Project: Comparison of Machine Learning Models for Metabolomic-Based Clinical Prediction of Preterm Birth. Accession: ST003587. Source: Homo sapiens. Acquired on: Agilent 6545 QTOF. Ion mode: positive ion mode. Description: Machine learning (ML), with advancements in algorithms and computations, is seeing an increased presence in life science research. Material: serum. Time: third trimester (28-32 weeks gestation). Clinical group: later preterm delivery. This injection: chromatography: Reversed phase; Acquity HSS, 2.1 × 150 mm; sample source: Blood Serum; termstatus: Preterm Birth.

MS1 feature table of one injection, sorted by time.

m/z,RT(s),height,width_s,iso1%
182.079,121,9.3e2,9,-
246.206,121,1.1e3,6,-
234.133,121,1.7e3,12,-
183.063,123,1.1e3,7,-
77.513,123,6.2e2,50,-
239.078,123,1.7e3,6,-
201.074,123,1.1e3,22,-
262.128,123,5.7e2,20,-
217.154,123,2.8e3,12,-
88.075,123,5.9e2,8,-
195.063,123,5.4e2,8,-
253.118,124,1.5e3,7,-
185.040,124,5.0e2,8,-
261.060,124,5.4e2,5,-
321.141,125,7.3e2,11,-
159.065,126,5.3e2,9,-
188.128,126,5.2e2,8,-
239.175,126,7.1e2,7,-
144.048,127,2.1e3,4,-
170.154,127,1.7e3,7,-
180.063,128,5.3e2,7,-
118.046,128,9.4e2,5,-
189.043,129,1.7e3,5,-
127.073,129,1.1e3,7,-
281.090,129,5.2e2,5,-
122.097,130,1.3e3,9,-
211.069,130,5.5e2,7,-
166.047,130,7.2e2,12,-
227.052,132,9.3e2,5,-
289.125,132,6.1e2,15,-
228.969,132,6.1e2,31,-
101.060,133,7.8e2,6,-
164.920,133,6.7e2,37,-
186.074,133,7.3e2,7,-
132.053,133,5.8e2,8,-
139.036,134,1.0e3,9,-
155.001,134,9.1e2,8,-
124.028,134,1.7e3,7,-
162.091,134,1.3e3,8,-
160.133,134,6.9e2,6,-
160.076,134,4.9e2,4,-
247.049,135,1.4e3,7,-
98.518,135,1.2e3,6,-
99.044,135,1.1e3,7,-
320.095,135,1.1e3,8,-
157.047,136,1.0e3,7,-
172.076,136,5.5e2,9,-
228.067,137,9.7e2,8,-
204.123,137,9.3e2,7,-
267.134,137,4.8e2,6,-
171.063,137,2.3e3,18,-
144.138,138,5.1e2,8,-
216.196,139,5.8e2,11,-
213.073,140,3.2e3,12,-
232.129,140,6.6e2,7,-
247.129,141,1.1e3,8,-
237.112,141,7.9e2,6,-
214.118,142,4.8e2,8,-
149.020,143,5.3e2,9,-
160.097,144,9.1e2,6,-
155.068,144,5.8e2,10,-
164.032,144,1.0e3,7,-
61.509,145,6.5e2,20,-
237.118,145,5.9e2,4,-
367.149,145,5.1e2,9,-
130.086,147,3.5e3,7,-
157.096,147,3.1e3,4,-
111.092,147,2.0e3,5,-
247.105,147,6.8e2,11,-
229.104,148,9.5e2,14,-
163.034,148,1.6e3,6,-
192.065,148,6.8e2,8,-
215.053,148,6.2e2,11,-
168.063,148,9.1e2,8,-
279.101,148,4.9e2,9,-
202.144,149,1.5e3,8,-
224.089,149,1.1e3,8,-
94.065,149,4.9e2,7,-
234.133,149,3.2e3,10,11
201.074,150,2.5e3,8,-
136.076,150,1.1e3,6,-
217.099,150,5.6e2,12,-
227.186,150,1.5e3,9,-
152.069,150,1.3e3,9,-
305.085,150,7.1e2,10,-
185.079,152,1.7e3,16,-
275.110,152,1.0e3,10,-
226.105,152,8.8e2,8,-
224.127,152,5.0e2,22,-
287.109,152,5.1e2,29,-
243.083,152,1.7e3,13,-
119.072,152,7.0e2,7,-
172.097,153,1.5e3,7,-
210.050,153,3.1e3,7,-
296.080,153,7.9e2,7,-
188.068,154,3.6e3,6,20
280.092,154,1.2e3,5,-
105.069,154,1.1e3,7,-
250.038,154,8.7e2,7,-
118.065,154,5.4e2,8,-
305.120,154,4.9e2,6,-
283.165,154,1.3e3,9,-
282.119,154,1.2e3,4,-
77.039,154,1.2e3,8,-
102.046,154,1.0e3,7,-
91.054,155,2.1e3,8,-
324.160,155,1.3e3,8,-
93.070,155,1.2e3,7,-
122.087,155,1.0e3,6,-
273.094,155,5.4e2,14,-
225.123,155,8.5e2,13,-
167.068,155,4.9e2,12,-
98.060,155,5.0e2,8,-
191.079,156,7.6e2,9,-
471.230,156,1.0e3,7,-
328.138,156,1.5e3,18,-
229.068,157,1.6e3,11,-
265.154,157,1.2e3,5,-
118.046,157,1.1e3,6,-
175.107,157,1.1e3,9,-
87.081,157,6.4e2,5,-
189.043,157,1.6e3,5,-
92.536,157,1.3e3,4,-
310.127,158,5.7e2,13,-
203.053,159,1.6e3,8,-
221.126,160,1.6e3,5,-
224.089,160,1.6e3,7,-
90.028,160,1.4e3,7,-
222.128,160,1.0e3,6,-
199.058,160,3.2e3,9,-
110.542,160,5.5e2,8,-
184.028,160,1.1e3,7,-
78.997,161,1.4e3,105,-
253.152,161,6.1e2,5,-
155.068,161,4.9e2,7,-
158.118,161,1.0e3,6,-
114.091,162,1.7e3,8,-
216.054,162,5.7e2,8,-
285.178,162,3.3e3,5,12
204.123,162,1.5e3,5,-
90.091,163,3.2e3,7,-
106.041,163,6.7e2,8,-
173.080,163,5.5e2,13,-
212.035,163,5.3e2,9,-
261.059,163,1.0e3,6,-
239.078,164,6.0e2,7,-
125.071,164,1.5e3,5,-
88.510,164,6.0e2,99,-
187.107,164,4.8e2,3,-
180.101,165,5.7e2,6,-
158.962,166,2.3e3,201,-
187.095,166,1.5e3,6,-
190.144,166,9.5e2,5,-
139.075,167,6.7e2,4,-
186.074,167,1.0e3,5,-
217.104,167,1.0e3,6,-
205.045,168,2.7e3,5,-
164.068,168,1.3e3,7,-
146.041,168,7.3e2,6,-
120.531,168,9.1e2,5,-
240.084,168,1.0e3,8,-
326.243,168,8.1e2,5,-
195.063,168,7.0e2,5,-
107.951,168,6.3e2,113,-
169.084,168,5.9e2,8,-
125.060,169,5.9e2,2,-
193.095,169,5.1e2,6,-
334.173,170,1.5e3,6,-
219.113,170,6.7e2,6,-
99.003,170,8.7e2,98,-
185.042,170,6.7e2,6,-
185.079,170,2.1e3,7,-
205.094,170,1.4e3,7,-
307.162,171,1.7e3,5,-
216.123,171,6.9e2,4,-
321.141,171,3.2e3,6,13
224.127,171,8.7e2,6,-
299.159,172,1.2e3,5,-
263.080,172,7.9e2,4,-
77.513,172,5.3e2,23,-
320.157,172,1.3e3,7,-
147.052,172,8.6e2,8,-
215.089,173,9.5e2,5,-
205.133,173,6.7e2,6,-
171.063,173,2.2e3,6,-
224.090,173,1.9e3,6,-
207.088,173,1.8e3,5,-
182.079,173,1.3e3,6,-
130.966,173,1.0e3,194,-
90.008,173,9.0e2,50,-
218.174,173,7.1e2,3,-
167.068,173,2.2e3,5,-
217.087,173,1.9e3,4,-
221.089,174,9.2e2,8,-
130.065,174,5.6e2,16,-
311.123,174,5.0e2,5,-
200.071,175,2.7e3,4,-
319.139,175,1.2e3,5,-
244.154,175,9.3e2,3,-
152.107,175,5.5e2,5,-
